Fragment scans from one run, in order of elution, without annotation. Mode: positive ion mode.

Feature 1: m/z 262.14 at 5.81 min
Major [above 20% of base peak] | 244.1253 245.0433
Moderate [5-20%] | 200.1562 202.0125 204.1580 216.0438 217.1217 218.0644 220.1253 225.9196 230.1846 232.0874 234.1665 243.0924 247.1737
Minor [below 5%] | 176.0303 177.0914 206.2290 219.0164 253.1380

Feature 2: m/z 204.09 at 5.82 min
Major [above 20% of base peak] | 125.9255 167.9079 186.0105
Moderate [5-20%] | 138.0844 160.0061 162.0311 175.9902 187.0100 195.1283
Minor [below 5%] | 144.0312 158.0058 174.0997

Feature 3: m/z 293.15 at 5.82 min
Major [above 20% of base peak] | 263.1540 275.1495
Moderate [5-20%] | 136.0842 231.1035 233.0883 234.2225 247.0598 248.1325 249.1138 257.0948 265.1852 274.1651 276.1196
Minor [below 5%] | 135.0418 154.0826 205.1779 230.1196

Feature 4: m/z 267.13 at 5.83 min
Major [above 20% of base peak] | 249.0984
Moderate [5-20%] | 204.9554 207.0946 221.0652 223.0764 231.0374 239.0638 250.0778
Minor [below 5%] | 208.1603 222.1307 225.1119

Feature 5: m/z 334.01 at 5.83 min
Major [above 20% of base peak] | 290.0524 315.1590 316.0728 317.0221
Moderate [5-20%] | 230.1551 260.2009 260.9508 262.2188 271.0883 272.1561 273.0570 274.1191 275.0195 287.0112 288.0831 289.1200 298.0586 298.7422 302.0009 306.1738
Minor [below 5%] | 162.9863 276.1556

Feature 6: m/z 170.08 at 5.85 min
Major [above 20% of base peak] | 127.9804 152.0025 153.0688
Moderate [5-20%] | 109.9977 110.9459 123.9620 124.9449 126.1435 141.9762
Minor [below 5%] | 88.0384 97.0198 100.0823 111.9465 114.0105 127.0061 128.9886 138.1361 142.9528 160.9417

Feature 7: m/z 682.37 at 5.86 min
Major [above 20% of base peak] | 646.9269 664.0878 665.2153
Moderate [5-20%] | 610.5931 621.0569 636.3300 638.4326 646.1556 672.5571 673.0900
Minor [below 5%] | 315.2071 402.1648 544.9827 551.2216 564.1216 575.1021 579.0319 583.3140 620.2235 628.3013 655.3195 663.2825

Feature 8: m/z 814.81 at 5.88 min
Major [above 20% of base peak] | 641.8955 768.8054 795.8628 796.4943 797.1927 800.2162 800.9754
Moderate [5-20%] | 308.3157 314.2479 438.2598 477.8212 560.3334 572.2583 577.2930 602.1962 633.3425 716.2747 752.1006 770.2786 778.1479 798.2445 805.1183

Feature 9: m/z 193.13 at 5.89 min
Major [above 20% of base peak] | 151.0630 152.0297 164.9388 174.9635 176.0649
Moderate [5-20%] | 133.0708 133.8479 135.0119 136.0326 137.1151 147.0611 148.0153 149.0713 150.0371 163.1312 164.0444 178.0960
Minor [below 5%] | 95.0496 107.0449 138.8686 158.8915 170.1043

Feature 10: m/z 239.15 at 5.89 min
Major [above 20% of base peak] | 88.9069 133.0058 177.0010 221.0371
Moderate [5-20%] | 150.9409 193.1318 195.0457 222.1486 239.1503
Minor [below 5%] | 165.0075 203.2103 211.1478

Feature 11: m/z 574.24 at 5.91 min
Major [above 20% of base peak] | 494.1568
Moderate [5-20%] | 543.0616 556.0404 557.1052
Minor [below 5%] | 538.0624 539.0245 555.3056

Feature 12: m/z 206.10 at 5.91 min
Major [above 20% of base peak] | 188.0408 189.0045 206.1035
Moderate [5-20%] | 178.0711 190.9889
Minor [below 5%] | 159.9841 164.1639

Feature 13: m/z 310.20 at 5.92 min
Major [above 20% of base peak] | 124.0461 266.1084 292.0793
Moderate [5-20%] | 184.0316 236.1367 248.2404 250.1693 264.0998 274.1127 282.0805 292.9902
Minor [below 5%] | 220.2802 222.0372 249.0136 251.2305 267.0408 268.2134 275.0341 291.2903 301.1231

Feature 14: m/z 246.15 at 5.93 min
Major [above 20% of base peak] | 187.0624 228.0675 231.1682
Moderate [5-20%] | 186.0734 198.1026 200.1152 202.1452 203.1483 204.1794 205.1759 210.1677 214.1331 218.1493 229.1515
Minor [below 5%] | 160.1784 188.2023 201.0536 215.1163 237.1710

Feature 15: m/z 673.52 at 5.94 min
Major [above 20% of base peak] | 637.0434 655.1108 656.0850
Moderate [5-20%] | 520.7106 536.2307 567.1522 568.2910 576.2555 583.3452 584.8732 593.1008 601.0992 611.2748 619.0014 627.0222 628.0958 629.2856 638.0421 642.3482 645.4023 651.4973
Minor [below 5%] | 424.2427

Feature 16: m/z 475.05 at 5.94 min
Major [above 20% of base peak] | 439.0880 456.0998 457.0783
Moderate [5-20%] | 399.9083 420.9944 428.1895 429.0924 430.1761 431.1280 438.1089 440.0150 458.1299 465.7364
Minor [below 5%] | 384.3670 409.9737 412.0385 443.0626 444.2159

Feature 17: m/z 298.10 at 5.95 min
Major [above 20% of base peak] | 136.0056 279.0447 280.1421
Moderate [5-20%] | 163.0112 238.0185 251.2430 252.0431 253.0032 254.1345 262.0228 280.9752
Minor [below 5%] | 165.0611 224.0596 236.0811 237.0746 261.1826 266.0810 270.0609

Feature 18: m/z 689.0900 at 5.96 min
Major [above 20% of base peak] | 651.9919 653.1528 670.1635 671.1917
Moderate [5-20%] | 339.3303 528.3701 609.2218 616.8934 626.0322 627.2748 628.2384 629.9128 635.0157 644.1615 645.2907 654.0740 656.2268 667.3688 668.2426 672.3163 679.2581 680.9047

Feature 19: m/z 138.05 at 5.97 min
Major [above 20% of base peak] | 95.9604 96.9319 110.0019 110.9156 120.0122 120.8863
Moderate [5-20%] | 68.9484 71.9184 82.0964 93.0249 95.0370 108.9426
Minor [below 5%] | 82.9612 87.8712 123.0392

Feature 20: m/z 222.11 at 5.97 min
Major [above 20% of base peak] | 204.0568
Moderate [5-20%] | 176.0721 178.1031
Minor [below 5%] | 202.9916 204.9632

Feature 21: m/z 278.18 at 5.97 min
Major [above 20% of base peak] | 232.0969 260.0800
Moderate [5-20%] | 207.0252 216.1674 218.0297 219.0132 231.0098 233.0153 234.2118 235.9186 242.0706 250.1099 261.0661
Minor [below 5%] | 190.0639 202.0751 204.0738 205.0072 214.1678 217.0909 220.1320 235.1829 246.1582

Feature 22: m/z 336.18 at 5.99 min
Major [above 20% of base peak] | 318.0913 319.1094
Moderate [5-20%] | 272.1982 274.1802 275.0376 276.1645 282.1931 290.1423 292.0855 300.1603 336.1836
Minor [below 5%] | 122.0739 164.0988 254.0573 256.1436 278.2316 291.1513 301.1053

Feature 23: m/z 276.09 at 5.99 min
Major [above 20% of base peak] | 230.1131 258.1448
Moderate [5-20%] | 190.2007 214.0831 216.0773 217.0761 231.0584 232.1206 248.0604 257.1690 259.0259
Minor [below 5%] | 174.0062 187.1658 191.0917 202.1071 203.0826 204.1759 229.1613 233.2203 234.1504 240.0974 244.0929

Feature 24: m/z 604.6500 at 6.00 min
Major [above 20% of base peak] | 560.1586 569.0366 586.0466 587.0698
Moderate [5-20%] | 499.3396 524.3027 525.1924 542.2470 543.1165 551.0712 558.4780 559.1075 561.3444 568.2103 570.0210 574.0908 594.7273 595.2908
Minor [below 5%] | 349.1114 486.1884 522.2101 550.2956

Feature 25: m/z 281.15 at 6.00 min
Major [above 20% of base peak] | 263.1038
Moderate [5-20%] | 162.0346 207.0332 216.1301 219.0812 221.1294 235.0919 235.9458 237.1541 245.0815 249.1531 262.2266 264.0645
Minor [below 5%] | 136.0626 193.1885 220.2617 222.0253 239.1065 251.1740 253.1680 271.7184

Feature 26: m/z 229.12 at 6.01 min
Major [above 20% of base peak] | 183.0222 210.9726
Moderate [5-20%] | 117.9555 212.1121
Minor [below 5%] | 147.0258 201.0866

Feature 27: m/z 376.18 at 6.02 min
Major [above 20% of base peak] | 358.1038 359.2110
Moderate [5-20%] | 163.0931 312.1859 313.1636 314.2869 330.1440 331.1796 332.1387 340.1804 341.0112 357.1996
Minor [below 5%] | 296.1510 302.1118 315.2887 316.1992 322.0761 329.2235 347.2952

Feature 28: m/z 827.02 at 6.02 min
Major [above 20% of base peak] | 808.2656 809.2889 810.0165
Moderate [5-20%] | 443.1536 621.7288 660.1973 667.1190 725.9314 739.5986 764.1205 765.2364 772.2969 773.1436 781.4772 782.2801 783.4107 787.7532 790.0769 791.1228 792.0377 795.2079 800.1172

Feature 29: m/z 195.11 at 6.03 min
Major [above 20% of base peak] | 88.9815 133.0032 138.0411 150.9430 153.0496 177.0741 178.0926
Moderate [5-20%] | 98.0924 124.0494 125.0045 134.9179 136.0739 137.0271 139.0493 149.0611 150.0996 152.1838 154.0076 159.1455 163.0824 167.0913 176.0995

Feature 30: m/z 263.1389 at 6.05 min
Major [above 20% of base peak] | 245.0895
Moderate [5-20%] | 217.1404 218.0338 219.1278 233.1501 244.0786 246.0998
Minor [below 5%] | 203.0407 204.0757 220.1755 227.1373 235.1758 253.7520

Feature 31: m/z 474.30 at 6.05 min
Major [above 20% of base peak] | 430.0919 456.0263 457.0344
Moderate [5-20%] | 412.1507 427.8933 431.1666 438.1028 438.9347 455.1972
Minor [below 5%] | 289.2070 394.2795 410.0850 415.2441 421.1345 429.3406 460.1832 464.4092

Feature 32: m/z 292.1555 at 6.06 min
Major [above 20% of base peak] | 233.1384 246.0873 274.1313 275.0367
Moderate [5-20%] | 192.0811 204.1658 218.0064 220.0065 228.1001 230.0130 232.0810 234.2037 247.1140 248.1114 250.1094 256.0832 260.2091 263.1862 264.1276 273.1294 282.8082
Minor [below 5%] | 176.1992

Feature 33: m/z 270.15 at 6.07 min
Major [above 20% of base peak] | 252.0714 253.0118
Moderate [5-20%] | 208.1335 210.0358 224.1132 225.9703 234.0408 235.0447 240.0714 242.0540
Minor [below 5%] | 238.0660

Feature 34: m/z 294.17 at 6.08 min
Major [above 20% of base peak] | 276.1738
Moderate [5-20%] | 166.0644 230.1360 234.1261 248.1036 250.1691 258.1122 275.2098 277.0273
Minor [below 5%] | 204.1585 232.2392 249.1528 266.2338

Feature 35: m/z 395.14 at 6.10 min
Major [above 20% of base peak] | 377.1033 378.1010
Moderate [5-20%] | 305.1410 332.9863 349.1181 351.2319 359.0894 376.2145 386.1140
Minor [below 5%] | 330.9748 335.2295 336.1253 350.0136 360.1748 363.1714 367.2586

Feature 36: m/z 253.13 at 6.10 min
Major [above 20% of base peak] | 207.0671 235.0601
Moderate [5-20%] | 102.9472 146.9333 209.0600 234.1037 236.0119
Minor [below 5%] | 132.9898 193.9546

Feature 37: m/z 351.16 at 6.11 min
Major [above 20% of base peak] | 306.1530 333.0798 334.0943
Moderate [5-20%] | 289.0779 291.1164 305.1585 307.1473 308.2317 315.0415 332.1132 342.0703
Minor [below 5%] | 279.1150 288.1378 290.2267 292.1671 316.1981 319.1449 323.0972

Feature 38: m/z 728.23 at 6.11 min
Major [above 20% of base peak] | 709.2982 710.1815
Moderate [5-20%] | 475.8846 523.2775 572.3476 582.1832 623.9085 642.8306 646.0052 655.7418 656.8531 666.5285 682.2221 682.9874 684.0472 692.3171 693.1190 697.1334 704.4035 707.6682 710.9407 715.4672

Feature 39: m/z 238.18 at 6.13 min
Major [above 20% of base peak] | 220.0605 238.1796
Moderate [5-20%] | 178.1379 192.1414 196.1658 210.1414 221.0147
Minor [below 5%] | 116.0173 135.9730 138.0928 150.0145 164.1449 176.1496 179.0786 180.0070 184.9200 193.0332 194.0026 206.0830 208.1200

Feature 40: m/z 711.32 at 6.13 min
Major [above 20% of base peak] | 693.0291 694.2350
Moderate [5-20%] | 485.2401 500.7904 507.8771 524.4283 592.7643 598.3644 613.1925 621.9068 649.1393 652.3503 659.4129 662.0900 664.8453 666.1943 666.7747 667.3345 675.1498 676.2841 681.9908 703.0063

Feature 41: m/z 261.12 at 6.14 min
Major [above 20% of base peak] | 132.0078 215.0347 217.1177 219.0215 242.2034 243.0409 244.0636
Moderate [5-20%] | 85.8855 197.1094 197.9065 200.0356 200.9778 216.0612 218.0729 225.1765 231.1588 233.2008 252.2003
Minor [below 5%] | 189.0654 190.1917 203.0326 214.2145

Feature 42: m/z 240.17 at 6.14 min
Major [above 20% of base peak] | 154.0614 222.0746 223.0261
Moderate [5-20%] | 166.0934 180.1313 194.1740 195.0796 198.0305 204.0663
Minor [below 5%] | 176.0426 178.1511 179.1826 196.1219

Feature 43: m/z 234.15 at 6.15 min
Major [above 20% of base peak] | 188.0828 216.0326
Moderate [5-20%] | 160.0575 161.1880 174.1501 189.0512 190.2301 192.0287 206.0576 217.1694
Minor [below 5%] | 138.0420 146.0452 147.0822 161.9308 175.1340 176.0688 191.1948 204.0711 219.1356 224.9291

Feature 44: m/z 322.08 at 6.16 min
Major [above 20% of base peak] | 276.0666 304.1496
Moderate [5-20%] | 229.9941 235.9924 260.1926 262.0949 268.1247 278.0434 284.0864 286.0450 291.0795 294.1933 303.1736 305.1604
Minor [below 5%] | 200.1853 232.0320 248.1379 249.9834 258.2685 259.2217 277.1081 292.1546

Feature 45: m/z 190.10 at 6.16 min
Major [above 20% of base peak] | 119.9755 161.9639
Moderate [5-20%] | 172.1557
Minor [below 5%] | 181.0748

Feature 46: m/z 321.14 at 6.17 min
Major [above 20% of base peak] | 275.1504 303.1358 304.1393
Moderate [5-20%] | 230.0326 247.1336 259.1304 261.0316 276.1052 277.1247 285.1383 285.9807 291.1544 293.1168 311.8887
Minor [below 5%] | 231.0970 232.0798 233.7799 249.2040 257.1194 262.0408 278.1329 289.1259

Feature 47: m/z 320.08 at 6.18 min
Major [above 20% of base peak] | 284.0847 302.0502
Moderate [5-20%] | 230.0279 238.1961 248.0371 256.0075 258.1061 260.1970 265.9619 274.0624 276.1994 292.1217 303.0380
Minor [below 5%] | 136.0544 206.0899 212.0929 232.0413 234.1144 246.2081 259.1545 275.2816 311.3790

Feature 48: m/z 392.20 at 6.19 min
Major [above 20% of base peak] | 346.2490 348.1960 374.1166 375.1195
Moderate [5-20%] | 302.0226 330.1416 332.1908 347.2542 349.1802 356.0832 356.8908 369.6673 383.1263
Minor [below 5%] | 240.0601 286.2616 310.0952 314.2288 315.0228 328.2751 331.0480 333.0252 364.2814

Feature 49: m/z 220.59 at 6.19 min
Major [above 20% of base peak] | 202.0831 203.0164
Moderate [5-20%] | 163.1059 174.1000 175.0409 176.0517 177.0242 178.0187 178.9964 192.1034 193.0056
Minor [below 5%] | 149.9369 161.9846 163.9588 191.0007 197.8605 204.0056 211.8145

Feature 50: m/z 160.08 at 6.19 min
Major [above 20% of base peak] | 113.9770 118.0394 142.0965
Moderate [5-20%] | 119.1566 128.0286 132.1250
Minor [below 5%] | 81.8675 87.0970 98.9837 100.0704 101.9150 130.0891 133.1672

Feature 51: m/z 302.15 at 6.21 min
Major [above 20% of base peak] | 123.0189 184.0737 258.1301 284.0923
Moderate [5-20%] | 140.0616 167.0060 242.0377 256.1069 283.1184 285.1537
Minor [below 5%] | 146.0287 232.0622 240.1095 257.0048 259.1590 266.9383 274.0873

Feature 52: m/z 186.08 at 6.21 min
Major [above 20% of base peak] | 125.9330 168.0328
Moderate [5-20%] | 127.0868 140.0186 142.0757 144.1569 157.9470 169.0240
Minor [below 5%] | 59.9194 124.0496 153.9039 169.8814

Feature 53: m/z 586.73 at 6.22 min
Major [above 20% of base peak] | 551.0933 568.1096 569.1264
Moderate [5-20%] | 524.2714 541.3106 542.1329 543.1546 550.1301 570.1226 577.2746 578.3334
Minor [below 5%] | 368.7054 427.1570 437.9399 456.1569 507.1161 532.0355 540.1661 544.9485 552.0563 554.2291 555.3484

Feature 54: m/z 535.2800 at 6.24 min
Major [above 20% of base peak] | 517.1624 518.1320
Moderate [5-20%] | 481.1408 489.1462 490.2399 491.3015 499.1377 499.9845 516.2324 519.0805 526.1318
Minor [below 5%] | 403.3350 447.6555 455.3687 461.0035

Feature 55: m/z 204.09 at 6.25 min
Major [above 20% of base peak] | 125.9631 168.0032 186.0001
Moderate [5-20%] | 138.0503 158.0132 161.9430 176.0794 186.9956 189.1109
Minor [below 5%] | 143.9765 148.0982 159.9404

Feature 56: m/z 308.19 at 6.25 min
Major [above 20% of base peak] | 262.2124 290.1396 291.1119
Moderate [5-20%] | 220.0270 244.1204 247.2081 248.1345 263.1114 264.1898 265.1899 272.1867 275.8526 280.2420 289.2395 298.7539
Minor [below 5%] | 236.1776 245.2498 246.0136 261.1383 272.9792 277.1362 277.9930

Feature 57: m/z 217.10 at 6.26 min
Major [above 20% of base peak] | 144.9870 173.0399
Moderate [5-20%] | 143.9845 199.0479
Minor [below 5%] | 171.1103

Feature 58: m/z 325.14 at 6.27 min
Major [above 20% of base peak] | 268.1418 269.1187 307.1057
Moderate [5-20%] | 265.1316 279.0556 281.0192 289.1413 306.1794 308.0427
Minor [below 5%] | 183.0577 263.2076 280.0191 293.0568

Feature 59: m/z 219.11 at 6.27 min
Major [above 20% of base peak] | 129.9251 131.9500 175.0866 177.0137 188.0708 201.0910 202.0200
Moderate [5-20%] | 134.8274 149.1007 159.0339 160.1125 162.1263 173.0373 173.9933 176.0408 190.0328 191.1555 200.1176 203.1184 204.1044 204.8333 210.1279

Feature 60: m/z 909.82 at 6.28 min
Major [above 20% of base peak] | 454.4302 462.2620 727.6030 864.9786 873.2203 891.0015 892.2260
Moderate [5-20%] | 440.3834 489.0070 556.1791 582.9860 586.9749 623.4808 719.6644 800.5986 805.8856 820.0872 823.2426 865.5312 877.4572 882.8220 887.9144

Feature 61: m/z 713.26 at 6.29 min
Major [above 20% of base peak] | 450.0646 695.1467
Moderate [5-20%] | 417.3405 432.0743 458.2717 549.2609 564.8209 569.1069 597.1137 615.8400 651.2061 668.2721 669.2272 677.1006 694.4706 696.0316 704.5250
Minor [below 5%] | 613.1516 624.0856 653.1342 678.3315 703.7969

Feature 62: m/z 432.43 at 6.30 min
Major [above 20% of base peak] | 414.1158 415.1841
Moderate [5-20%] | 368.1316 370.0827 372.1381 373.0784 386.1500 387.1288 388.1165 389.3604 396.1419 396.9976 422.6730 423.4195
Minor [below 5%] | 334.0027 344.3074 358.1587 360.2776 368.9977 371.1640 404.0839 416.1514

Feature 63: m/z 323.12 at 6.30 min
Major [above 20% of base peak] | 305.0948
Moderate [5-20%] | 261.1073 263.1411 277.1033 278.0938 279.1470 287.1226 306.0688
Minor [below 5%] | 249.1745 259.1055 280.1343 291.1843 295.1756 304.1777 314.3864

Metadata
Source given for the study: Coral reef sea water
Acquired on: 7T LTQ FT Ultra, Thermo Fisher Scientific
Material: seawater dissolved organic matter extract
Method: reverse phase LC, positive ESI, FT-ICR
Treatment: off reef seawater
Setting: near-shore hard bottom reef
Title: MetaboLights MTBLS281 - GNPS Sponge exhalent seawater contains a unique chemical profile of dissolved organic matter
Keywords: Coral reef sea water
